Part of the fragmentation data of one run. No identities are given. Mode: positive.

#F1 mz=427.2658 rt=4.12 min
313.1381 <8>
427.2653 <1000>

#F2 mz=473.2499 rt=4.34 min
104.1061 <63>
129.1432 <66>
165.1272 <90>
184.0737 <132>
231.8941 <56>
315.8711 <69>
473.2486 <1000>

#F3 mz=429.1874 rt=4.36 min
53.0197 <42>
101.9505 <46>
102.1377 <54>
131.1508 <57>
284.9949 <51>
345.6892 <55>
429.1836 <1000>

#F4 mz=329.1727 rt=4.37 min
79.0542 <83>
86.0960 <65>
91.0544 <74>
104.1069 <66>
121.0648 <66>
149.0598 <82>
171.0796 <67>
173.0959 <62>
311.1642 <89>
329.1723 <1000>

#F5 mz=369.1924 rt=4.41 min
213.0797 <47>
229.0744 <319>
241.1110 <60>
247.0842 <115>
251.0944 <129>
269.1052 <443>
287.1157 <57>
333.1733 <254>
351.1845 <307>
369.1947 <1000>

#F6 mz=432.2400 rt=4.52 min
67.0545 <640>
75.0627 <548>
104.1068 <1000>
105.0707 <709>
107.0492 <601>
107.0857 <682>
107.8807 <689>
109.0635 <716>
184.0742 <932>
222.8673 <672>

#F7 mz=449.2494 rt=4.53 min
67.0546 <13>
79.0543 <11>
110.9974 <14>
123.0053 <13>
184.0724 <15>
228.0509 <14>
255.1028 <14>
338.1430 <14>
449.2504 <1000>

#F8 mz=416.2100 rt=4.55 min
67.0505 <45>
93.0698 <49>
105.8572 <46>
107.0497 <68>
108.9507 <48>
119.1185 <45>
137.0963 <51>
165.8142 <47>
346.3268 <46>
416.2113 <1000>

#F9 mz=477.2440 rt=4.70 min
99.0795 <537>
110.9441 <496>
184.0728 <1000>
445.2167 <561>

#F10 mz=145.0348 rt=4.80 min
62.9292 <25>
84.9597 <65>
97.0075 <66>
104.0086 <37>
105.0696 <22>
117.0698 <86>
121.9660 <144>
122.0190 <1000>
130.0775 <25>
145.0352 <30>

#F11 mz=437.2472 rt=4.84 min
104.1066 <67>
349.1249 <120>
398.1312 <66>
432.1546 <65>
437.2505 <1000>

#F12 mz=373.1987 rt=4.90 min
67.0545 <135>
79.0541 <57>
81.0699 <113>
93.0700 <65>
105.0696 <60>
109.0647 <68>
121.0650 <58>
131.0854 <69>
355.1885 <133>
373.1974 <1000>

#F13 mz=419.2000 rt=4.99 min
55.9344 <44>
184.0733 <80>
188.0240 <43>
242.0960 <44>
257.0584 <43>
284.2771 <44>
311.1436 <52>
341.9132 <45>
419.2028 <1000>

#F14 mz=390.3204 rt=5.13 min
57.0703 <623>
79.0541 <740>
81.0695 <764>
91.0540 <838>
105.0699 <897>
109.0647 <1000>
109.1197 <642>
129.0543 <777>
286.2469 <855>
323.2252 <688>

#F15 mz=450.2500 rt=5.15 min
86.0963 <120>
95.0854 <84>
126.8470 <109>
184.0729 <101>
445.7936 <100>
450.2537 <1000>

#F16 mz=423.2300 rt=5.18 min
85.8980 <48>
131.1433 <83>
169.0465 <67>
203.1086 <63>
313.1247 <270>
335.1452 <329>
362.9983 <62>
392.1624 <67>
423.2311 <1000>

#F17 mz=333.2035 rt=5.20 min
81.0696 <101>
105.0698 <101>
107.0489 <71>
117.0695 <67>
121.0646 <85>
131.0848 <118>
145.1007 <97>
189.1263 <72>
315.1931 <116>
333.2031 <1000>

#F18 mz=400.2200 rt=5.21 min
84.9455 <61>
119.0853 <73>
227.1422 <74>
322.2000 <85>
400.2167 <1000>

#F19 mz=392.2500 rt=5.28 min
79.0542 <192>
81.0700 <134>
93.0699 <192>
95.0853 <193>
105.0698 <203>
117.0696 <116>
131.0857 <113>
171.1169 <122>
184.0736 <143>
392.2485 <1000>

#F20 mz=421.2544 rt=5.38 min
71.0854 <583>
78.0336 <587>
86.0964 <873>
90.8924 <629>
104.1077 <698>
184.0736 <1000>
216.8754 <669>

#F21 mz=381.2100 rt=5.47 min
55.0181 <91>
81.0698 <79>
86.0960 <74>
105.0699 <82>
235.2835 <77>
278.2506 <78>
381.2112 <1000>

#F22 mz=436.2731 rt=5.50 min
69.9783 <100>
184.0729 <511>
273.2925 <116>
314.3170 <126>
334.1571 <128>
350.1615 <113>
368.2365 <146>
405.1545 <115>
436.2773 <1000>

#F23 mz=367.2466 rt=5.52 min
67.0544 <98>
69.0701 <96>
71.0857 <361>
95.0854 <87>
99.0803 <278>
125.0955 <159>
275.2001 <130>
293.2102 <958>
308.2570 <97>
367.2449 <1000>

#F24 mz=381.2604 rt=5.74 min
195.0997 <7>
381.2607 <1000>

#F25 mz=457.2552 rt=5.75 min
50.9880 <14>
86.0965 <30>
184.0732 <176>
265.1044 <22>
419.3498 <20>
457.2564 <1000>

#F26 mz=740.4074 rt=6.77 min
85.8888 <29>
86.0963 <400>
104.1065 <29>
124.9998 <47>
146.9813 <122>
184.0730 <1000>
186.2349 <29>
288.1461 <34>
557.3459 <133>
673.8463 <34>

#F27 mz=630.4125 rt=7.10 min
60.0810 <30>
85.0283 <32>
86.0964 <261>
124.9997 <60>
146.9816 <116>
184.0730 <1000>
447.3026 <90>
571.3073 <39>

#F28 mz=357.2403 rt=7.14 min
91.0546 <61>
93.0698 <75>
121.1014 <61>
131.0859 <104>
145.1022 <82>
188.8441 <57>
231.9473 <72>
293.2138 <75>
295.0026 <67>
357.2410 <1000>

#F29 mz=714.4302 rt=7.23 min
70.0227 <30>
77.9773 <31>
86.0963 <308>
124.9995 <42>
184.0730 <1000>
185.0752 <58>
271.8988 <34>
455.3352 <42>
531.3615 <126>
655.3575 <48>

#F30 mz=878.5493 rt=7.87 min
71.0731 <25>
86.0964 <600>
87.0993 <35>
104.1069 <23>
124.9994 <61>
146.9814 <101>
184.0730 <1000>
185.0771 <49>
695.4791 <46>

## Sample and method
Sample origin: Mus musculus
Instrument: Q Exactive
Preparation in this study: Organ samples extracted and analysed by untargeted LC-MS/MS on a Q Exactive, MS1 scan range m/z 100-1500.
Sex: female
Dataset: ABX 3D Mouse Plates 22-28
Accession: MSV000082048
